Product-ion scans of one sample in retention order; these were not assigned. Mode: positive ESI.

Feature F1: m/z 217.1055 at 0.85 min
113.962;7
129.050;17
133.924;6
146.095;8
151.935;7
154.976;9
155.071;36
156.071;6
173.079;38
174.940;8
174.977;10
217.106;100

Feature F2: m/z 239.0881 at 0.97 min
84.957;9
89.062;6
95.085;9
105.033;25
131.989;8
141.952;10
163.074;7
168.925;8
181.049;7
200.913;6
215.121;11
219.879;7
232.922;6
233.931;5
239.086;100

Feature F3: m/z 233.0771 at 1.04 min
93.067;8
98.976;8
147.917;8
148.084;6
166.938;8
169.125;6
174.992;6
176.986;6
181.061;10
185.075;7
185.921;4
186.962;11
197.009;12
199.120;6
209.947;7
217.110;18
218.073;7
233.077;100

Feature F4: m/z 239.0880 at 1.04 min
84.959;10
99.080;9
105.030;8
147.072;10
149.053;4
163.067;11
166.091;9
195.099;10
196.921;6
204.940;5
216.028;7
217.010;8
232.931;5
239.090;100

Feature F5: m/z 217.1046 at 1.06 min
83.047;13
86.093;12
111.044;16
152.950;12
155.072;18
168.993;4
170.919;11
172.951;17
174.083;14
180.012;13
186.975;4
199.026;8
215.024;23
217.106;100

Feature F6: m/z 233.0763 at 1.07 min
97.099;11
131.970;8
136.985;12
146.037;5
146.974;9
147.066;11
154.158;8
173.000;9
174.999;7
185.927;8
213.917;8
217.108;9
233.080;100

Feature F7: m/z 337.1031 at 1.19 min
115.024;9
120.083;9
160.954;8
173.981;8
178.992;9
207.053;8
227.039;9
233.834;8
241.193;8
292.870;8
298.015;11
302.137;8
313.061;8
331.218;9
331.924;9
335.163;12
335.228;8
337.104;100

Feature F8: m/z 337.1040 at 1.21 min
81.067;10
116.984;9
177.016;9
181.050;8
186.940;16
204.943;10
235.026;12
249.068;15
249.899;14
252.081;9
255.110;11
271.031;13
277.108;11
319.777;11
330.946;9
335.162;40
335.238;14
337.101;100

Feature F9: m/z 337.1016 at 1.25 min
85.099;8
89.057;10
187.024;10
191.035;10
200.005;11
201.056;14
207.052;9
232.125;8
241.040;9
283.177;10
288.148;10
291.892;9
295.008;10
315.892;8
316.755;9
318.152;9
335.167;9
337.100;100

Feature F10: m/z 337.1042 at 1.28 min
115.981;12
118.114;11
132.987;13
147.010;16
149.115;16
150.966;16
197.028;14
199.004;12
209.068;18
249.111;14
261.140;11
275.228;12
291.140;14
295.025;19
307.886;15
328.156;14
331.212;15
337.103;100

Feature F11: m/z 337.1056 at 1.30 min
108.054;12
186.049;10
189.009;8
207.974;8
209.092;8
222.014;12
228.873;8
264.915;20
267.097;10
269.902;13
287.022;9
296.063;12
314.148;8
319.210;11
321.218;11
331.215;8
332.866;9
337.101;100

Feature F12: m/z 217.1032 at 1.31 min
111.045;6
112.048;12
140.984;7
155.065;8
170.993;5
177.005;7
191.112;8
193.990;10
199.102;8
205.925;10
217.104;100

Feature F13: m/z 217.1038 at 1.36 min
118.945;11
155.068;13
178.983;20
189.008;8
192.828;5
193.985;23
204.943;10
212.953;14
217.106;100

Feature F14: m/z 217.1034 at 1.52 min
142.966;9
169.974;9
173.077;8
194.947;7
197.884;6
200.136;5
217.104;100

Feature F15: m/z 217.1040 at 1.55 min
87.041;8
151.939;6
157.024;8
191.076;11
197.012;7
204.949;11
206.980;7
215.094;8
217.102;100

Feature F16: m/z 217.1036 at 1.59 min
90.948;20
151.017;15
155.070;14
170.994;16
173.077;16
204.051;15
215.016;9
217.103;100

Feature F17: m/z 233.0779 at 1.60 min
102.970;6
105.034;8
109.099;8
131.970;5
166.008;5
166.984;8
168.933;8
168.943;9
186.930;5
187.931;4
204.923;7
212.949;13
233.077;100

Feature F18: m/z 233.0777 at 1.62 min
90.950;9
142.962;10
169.923;12
178.925;6
185.923;10
186.929;17
197.105;5
215.084;11
233.080;100

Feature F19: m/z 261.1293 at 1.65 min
123.077;10
144.090;11
157.136;14
160.994;6
166.030;10
172.963;25
190.965;8
212.025;10
212.978;11
226.895;8
250.901;13
259.117;9
261.131;100

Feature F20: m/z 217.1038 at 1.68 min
87.042;14
166.979;7
167.018;7
167.046;5
172.955;9
174.180;14
174.972;15
175.975;13
183.014;11
192.919;12
194.947;18
217.102;100

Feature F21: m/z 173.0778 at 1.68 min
102.968;22
105.034;12
109.099;6
120.978;12
131.928;13
147.074;8
148.978;20
149.957;13
150.071;9
150.113;4
161.086;21
167.951;19
168.023;13
173.079;100

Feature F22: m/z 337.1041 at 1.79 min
89.059;9
90.900;7
90.944;7
136.114;8
183.080;9
189.866;8
200.003;9
240.059;7
241.831;7
271.874;7
276.874;9
288.870;7
295.045;7
295.995;11
314.851;9
315.889;9
335.168;11
337.099;100

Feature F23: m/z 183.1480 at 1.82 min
74.952;4
85.065;6
90.941;2
97.969;30
108.958;3
113.962;56
115.977;11
123.078;3
131.973;44
133.991;4
136.953;6
141.956;39
156.103;3
156.138;100
157.145;2
159.967;94
177.978;18
183.147;48

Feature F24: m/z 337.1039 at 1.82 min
84.959;5
135.123;8
149.007;7
160.988;7
164.993;7
167.081;7
178.980;7
205.006;8
205.130;6
223.031;8
258.918;5
279.267;7
285.055;7
296.045;7
298.798;7
333.885;6
335.166;20
337.103;100

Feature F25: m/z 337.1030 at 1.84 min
151.039;9
152.150;8
168.997;8
225.059;8
232.073;11
236.877;8
237.011;8
238.884;12
293.087;9
301.234;16
303.036;9
305.814;9
312.931;16
316.225;10
319.055;8
331.207;8
335.167;21
337.106;100

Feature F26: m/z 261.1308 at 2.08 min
133.095;100
171.942;80
196.917;77
200.164;83
214.928;77
237.002;69
237.906;49
243.167;77

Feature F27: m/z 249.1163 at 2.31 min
103.040;4
106.032;4
111.078;8
143.000;4
145.018;5
161.062;17
162.062;4
163.027;14
166.068;4
175.028;6
179.021;4
181.035;9
183.076;5
187.039;6
204.946;4
207.053;17
224.985;3
249.116;100

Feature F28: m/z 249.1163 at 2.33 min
81.067;2
126.046;3
143.085;3
148.052;6
161.060;3
163.029;4
165.048;2
168.151;4
168.954;2
175.976;2
183.087;5
195.049;3
204.947;3
205.089;3
226.951;3
230.142;3
235.061;4
249.116;100

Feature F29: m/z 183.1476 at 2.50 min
85.062;17
97.966;23
99.945;11
113.963;14
124.085;7
131.974;47
136.955;9
141.957;13
156.113;6
156.138;100
157.140;7
159.017;9
159.851;8
159.969;59
172.034;7
177.954;7
177.985;18
183.146;56

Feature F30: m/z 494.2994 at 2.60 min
80.054;18
87.044;14
89.058;100
102.066;15
107.067;5
111.073;6
124.080;18
133.084;93
134.087;7
144.076;9
146.092;10
155.098;17
166.088;6
177.112;34
188.104;5
221.137;8
491.263;13
492.249;7

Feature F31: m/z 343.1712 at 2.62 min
86.055;3
105.031;11
116.058;3
133.082;3
156.985;3
163.072;4
181.098;3
183.104;3
229.064;3
233.163;3
251.086;4
270.075;4
281.130;4
313.663;3
323.667;4
325.167;4
341.149;8
343.172;100

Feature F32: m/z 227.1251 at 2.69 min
79.055;13
90.947;13
109.104;15
119.083;9
145.064;14
145.943;14
149.097;12
166.124;14
174.897;14
181.913;8
181.949;11
204.963;7
227.124;100

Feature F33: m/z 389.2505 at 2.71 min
83.046;2
91.053;5
107.068;3
117.055;3
121.099;2
123.077;2
135.121;2
148.057;2
178.125;2
180.080;3
184.888;2
256.159;3
278.113;2
315.099;3
386.753;2
387.156;4
387.198;87
389.250;100

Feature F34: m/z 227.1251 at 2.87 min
95.001;6
95.079;5
101.058;7
105.031;8
119.085;6
129.070;5
149.094;7
163.146;7
163.937;6
167.112;12
181.032;7
185.019;8
185.114;6
209.158;6
227.124;100

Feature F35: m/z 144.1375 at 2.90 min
116.058;6
116.970;10
133.972;9
144.136;100

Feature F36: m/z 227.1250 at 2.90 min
85.023;9
93.069;11
98.974;8
165.090;10
167.031;12
169.053;12
181.947;11
185.056;8
200.979;4
222.894;8
227.125;100

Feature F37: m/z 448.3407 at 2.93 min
89.059;3
100.075;2
133.084;2
147.115;2
156.103;4
161.129;9
255.205;6
273.218;10
428.311;7
430.330;100
431.333;27
446.322;4
448.343;52

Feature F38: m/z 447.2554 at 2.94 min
89.057;1
100.073;1
119.083;1
121.075;1
121.100;1
128.071;3
161.131;5
255.205;2
273.216;2
403.140;1
410.304;1
428.315;2
429.315;1
430.330;29
431.332;5
445.171;1
445.244;2
447.255;100

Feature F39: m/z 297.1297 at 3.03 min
83.009;3
83.050;2
95.046;3
95.083;12
117.070;3
135.115;4
153.120;4
159.114;5
175.111;4
177.127;6
213.149;5
215.126;7
223.136;2
235.127;15
237.110;16
238.109;3
295.150;70
297.130;100

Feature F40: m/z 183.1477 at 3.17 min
97.969;17
113.962;4
117.978;7
131.972;11
141.960;5
156.137;100
165.162;3
176.981;7
183.149;43

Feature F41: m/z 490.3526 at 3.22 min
119.083;4
121.063;8
147.117;5
159.115;6
161.097;3
161.132;21
162.135;3
178.121;4
255.210;11
273.220;19
274.224;6
383.294;8
412.321;16
413.322;4
430.331;58
431.334;17
472.344;11
490.352;100

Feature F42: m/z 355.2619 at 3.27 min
105.069;6
107.085;7
109.099;7
119.086;11
130.083;7
135.118;6
145.100;7
147.117;6
159.114;10
171.117;5
215.179;6
227.180;8
241.196;6
245.157;8
247.164;8
252.087;5
353.160;9
355.263;100

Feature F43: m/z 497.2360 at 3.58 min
81.071;3
105.067;3
119.084;6
133.090;3
134.105;3
171.135;4
175.149;11
199.147;3
315.194;5
317.172;4
375.214;5
377.196;3
435.237;13
437.214;16
494.246;4
495.117;4
495.254;75
497.235;100

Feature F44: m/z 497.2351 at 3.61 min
79.052;4
91.052;8
95.086;4
105.070;9
107.084;4
119.084;9
149.133;4
171.121;5
175.144;13
315.189;4
375.214;7
377.192;5
378.199;4
435.234;25
437.213;20
438.220;4
495.255;83
497.235;100

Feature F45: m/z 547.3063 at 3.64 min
93.068;4
119.083;6
131.083;5
133.080;4
147.062;7
171.090;7
175.148;4
185.130;4
229.157;5
231.163;6
246.190;4
363.320;4
367.215;4
503.314;8
529.342;4
545.301;5
545.365;99
547.308;100

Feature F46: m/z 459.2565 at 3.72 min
86.061;7
89.059;13
102.067;6
105.071;10
109.097;6
118.074;6
128.061;7
135.114;5
147.065;6
161.116;6
166.094;7
200.103;8
201.159;10
228.033;6
307.216;6
433.196;6
457.276;6
459.259;100

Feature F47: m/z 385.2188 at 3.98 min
91.054;2
95.046;2
95.086;2
98.047;2
105.043;2
121.101;2
139.116;2
151.098;3
187.059;2
227.079;2
278.137;2
304.114;2
343.217;2
356.667;3
360.225;3
365.322;2
383.204;2
385.218;100

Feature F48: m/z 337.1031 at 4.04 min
87.045;4
89.062;12
101.058;5
119.083;5
127.990;5
133.083;6
136.116;3
153.075;4
195.128;14
199.161;4
216.068;4
266.154;5
277.152;3
278.105;4
281.222;5
335.152;5
335.212;4
337.105;100

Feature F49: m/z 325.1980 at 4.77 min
91.057;8
95.083;8
143.033;8
193.099;7
200.165;6
205.060;6
206.166;12
216.112;4
274.921;8
303.186;8
320.709;3
323.256;6
325.199;100

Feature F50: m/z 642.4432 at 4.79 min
81.069;2
89.058;5
133.087;3
135.115;2
173.133;2
175.146;2
177.112;2
203.180;2
227.200;100
228.204;16
285.256;2
345.281;2
639.335;4
639.377;4
640.349;2
642.445;23

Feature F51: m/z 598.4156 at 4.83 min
89.058;3
133.084;4
205.108;2
227.200;100
228.203;15
598.415;21

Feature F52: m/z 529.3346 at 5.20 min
255.229;1
256.236;1
261.134;1
275.110;2
301.122;1
319.135;11
320.138;1
471.328;6
472.335;1
485.302;1
529.334;100

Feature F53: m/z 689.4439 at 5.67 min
275.113;1
283.262;2
284.265;2
319.130;1
363.156;1
407.187;3
408.193;1
433.202;1
451.212;1
631.437;5
632.444;2
689.443;100

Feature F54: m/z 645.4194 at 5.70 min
89.060;1
283.262;1
284.267;1
285.268;1
305.157;1
363.162;6
364.160;1
389.180;1
407.189;3
408.191;1
587.413;8
588.415;2
589.416;1
601.395;1
645.419;100

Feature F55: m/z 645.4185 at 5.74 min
133.085;1
275.108;2
283.266;1
284.265;1
305.160;1
363.163;2
389.178;1
407.192;1
557.365;1
587.416;6
588.414;2
601.391;1
645.419;100

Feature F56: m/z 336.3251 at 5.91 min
109.125;2
119.107;2
150.122;11
152.141;4
164.141;2
165.124;2
194.122;7
195.130;12
196.133;3
209.148;2
224.175;81
225.179;11
336.325;100

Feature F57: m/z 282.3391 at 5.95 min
79.071;11
81.086;9
83.102;15
93.088;7
95.104;15
97.086;7
97.123;14
98.125;9
111.103;7
111.141;9
121.127;11
123.142;8
128.135;16
139.139;11
153.159;7
247.294;21
265.307;31
282.337;100

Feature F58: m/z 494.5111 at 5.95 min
89.078;5
133.113;5
283.323;100
284.326;17
285.331;2
311.360;15
312.363;3

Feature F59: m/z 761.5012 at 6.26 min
184.072;2
227.200;1
311.294;2
312.298;2
313.298;1
319.132;1
363.161;1
451.212;1
477.223;1
533.290;1
585.404;1
589.364;1
703.493;2
704.499;1
758.570;1
759.486;14
759.573;1
761.502;100

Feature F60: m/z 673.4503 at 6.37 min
227.198;1
305.152;1
311.294;1
312.296;1
313.300;1
319.134;1
363.162;5
364.166;1
389.181;1
407.189;3
615.443;5
616.448;3
673.449;100

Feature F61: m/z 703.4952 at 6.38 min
701.480;100
703.495;56

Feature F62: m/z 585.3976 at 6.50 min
261.130;1
275.108;2
301.125;1
311.293;1
312.299;1
313.298;1
319.136;12
320.137;2
527.393;5
528.398;2
585.397;100

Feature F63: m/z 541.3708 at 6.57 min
231.081;1
275.109;10
276.108;1
483.365;4
484.378;1
541.370;100

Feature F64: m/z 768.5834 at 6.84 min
171.137;22
199.168;94
200.172;11
227.199;100
228.203;15
255.230;25
256.233;3
339.325;2
768.583;55

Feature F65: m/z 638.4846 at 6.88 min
311.294;100
312.296;16
593.459;3
638.484;18

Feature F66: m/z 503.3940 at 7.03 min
95.083;3
171.137;77
172.141;6
199.170;4
227.200;100
228.205;8
311.294;12

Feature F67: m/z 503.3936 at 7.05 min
171.137;80
172.140;4
199.173;3
227.200;100
228.207;12
229.204;3
311.293;18
312.294;3

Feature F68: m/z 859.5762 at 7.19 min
115.108;1
117.088;1
173.154;2
185.131;1
199.172;1
227.201;8
228.204;4
255.224;1
319.138;1
413.249;1
457.277;1
501.303;1
545.328;1
633.380;2
855.625;5
856.627;3
857.624;1
859.577;100

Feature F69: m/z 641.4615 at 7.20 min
81.068;1
95.084;1
109.099;1
133.086;1
175.133;1
227.198;1
228.209;1
283.259;1
311.291;1
320.275;1
339.324;2
340.327;1
415.271;1
469.314;2
639.449;5
641.460;100

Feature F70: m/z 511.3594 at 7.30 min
93.068;1
135.118;2
138.137;1
153.160;2
153.968;2
193.050;2
227.196;18
230.007;2
230.209;2
255.228;5
265.170;2
275.240;2
331.328;1
374.129;2
472.317;1
503.174;2
508.922;1
511.361;100

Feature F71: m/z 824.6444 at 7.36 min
109.100;2
117.068;2
117.090;2
129.069;2
159.117;2
171.137;27
172.140;2
199.167;3
227.200;56
228.202;7
255.229;5
256.233;2
283.263;26
284.266;4
525.480;2
820.553;2
821.541;2
824.647;100

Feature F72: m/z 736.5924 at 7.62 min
89.057;2
99.078;2
108.085;2
117.090;2
133.100;2
143.106;3
171.138;7
199.168;5
227.198;48
228.202;7
255.229;8
283.260;6
284.263;2
311.294;8
367.357;7
415.343;2
733.493;2
736.593;100

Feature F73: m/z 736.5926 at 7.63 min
87.045;2
99.077;3
143.104;8
171.137;7
190.077;2
199.169;4
227.200;37
228.203;7
255.228;6
283.262;6
285.274;2
311.296;18
321.246;4
359.278;2
367.358;5
733.590;2
734.491;3
736.595;100

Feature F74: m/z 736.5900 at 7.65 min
81.069;4
117.090;3
121.100;4
125.003;3
143.104;15
171.138;10
199.169;6
227.200;88
228.202;10
255.233;12
283.261;9
311.292;13
313.298;3
367.365;9
499.461;7
733.480;9
734.485;5
736.593;100

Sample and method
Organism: Homo sapiens
MS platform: maXis
Preparation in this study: Fecal swab heads extracted with 90% ethanol-water, sonicated, dried and resuspended; reverse-phase C18 UHPLC on Bruker Impact HD qTOF, positive ESI, data-dependent MS/MS.
Extract: 90% ethanol-water
Material: feces (swab extract)
Title: AMG Veg 500 09222016
Keywords: fecal, American Gut, plant eaters
MassIVE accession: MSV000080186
